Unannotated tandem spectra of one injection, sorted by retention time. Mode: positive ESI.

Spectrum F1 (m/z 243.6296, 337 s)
strong (>30%): 232.123 241.129
medium (5-30%): 145.101 156.998 173.131 186.144 189.044 214.111 223.118 224.129

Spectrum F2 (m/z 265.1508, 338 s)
strong (>30%): 224.125 242.135 254.146
medium (5-30%): 206.114 215.119 225.079 233.130 239.183 245.141 263.153

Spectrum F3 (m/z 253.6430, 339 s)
strong (>30%): 190.092 215.119 224.123 233.129
medium (5-30%): 173.078 187.090 204.263 226.095 243.144 251.136

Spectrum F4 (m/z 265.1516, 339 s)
strong (>30%): 215.120 224.126 233.130 242.136 254.143
medium (5-30%): 169.068 197.110 206.115 245.135 251.141

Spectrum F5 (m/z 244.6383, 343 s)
strong (>30%): 224.125 233.130 242.134
medium (5-30%): 170.076 177.086 181.089 206.114 215.125 234.130 243.135

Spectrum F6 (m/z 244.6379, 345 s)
strong (>30%): 206.117 224.127 233.129 242.136
medium (5-30%): 166.141 169.071 188.101 193.113 199.048 237.107

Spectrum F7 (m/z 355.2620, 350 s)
strong (>30%): 109.107 147.109 159.117 170.066 173.134 221.151 230.078 257.008 261.181 304.169

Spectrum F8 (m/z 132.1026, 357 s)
strong (>30%): 86.099 132.099
medium (5-30%): 88.017
weak (<5%): 90.902

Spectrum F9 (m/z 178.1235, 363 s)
strong (>30%): 178.125
medium (5-30%): 98.978 116.987 118.942 119.050 131.001 135.926 149.012
weak (<5%): 97.066 136.960

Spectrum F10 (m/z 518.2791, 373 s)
strong (>30%): 413.235 431.247 449.254 467.270 495.263 496.267
medium (5-30%): 395.226 414.231 432.252 450.268

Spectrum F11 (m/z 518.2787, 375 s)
strong (>30%): 395.225 413.233 431.246 432.249 449.255 467.268 495.262 496.275
medium (5-30%): 414.239 450.262

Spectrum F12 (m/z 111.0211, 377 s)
strong (>30%): 87.008 96.011
medium (5-30%): 79.006 88.007 88.025 88.955 97.010 99.014 105.015 106.015

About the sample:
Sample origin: Mus musculus
MS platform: maXis
Preparation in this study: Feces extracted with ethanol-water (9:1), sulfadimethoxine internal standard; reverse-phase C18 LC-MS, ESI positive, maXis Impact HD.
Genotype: wild type
Time: 11 months
Material: feces
Method: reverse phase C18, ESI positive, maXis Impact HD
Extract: ethanol-water (9:1)
Health: NASH, obesity, HCC
Strain: C57Bl/6
Treatment: high-fat diet
Antibiotics: none
Dataset: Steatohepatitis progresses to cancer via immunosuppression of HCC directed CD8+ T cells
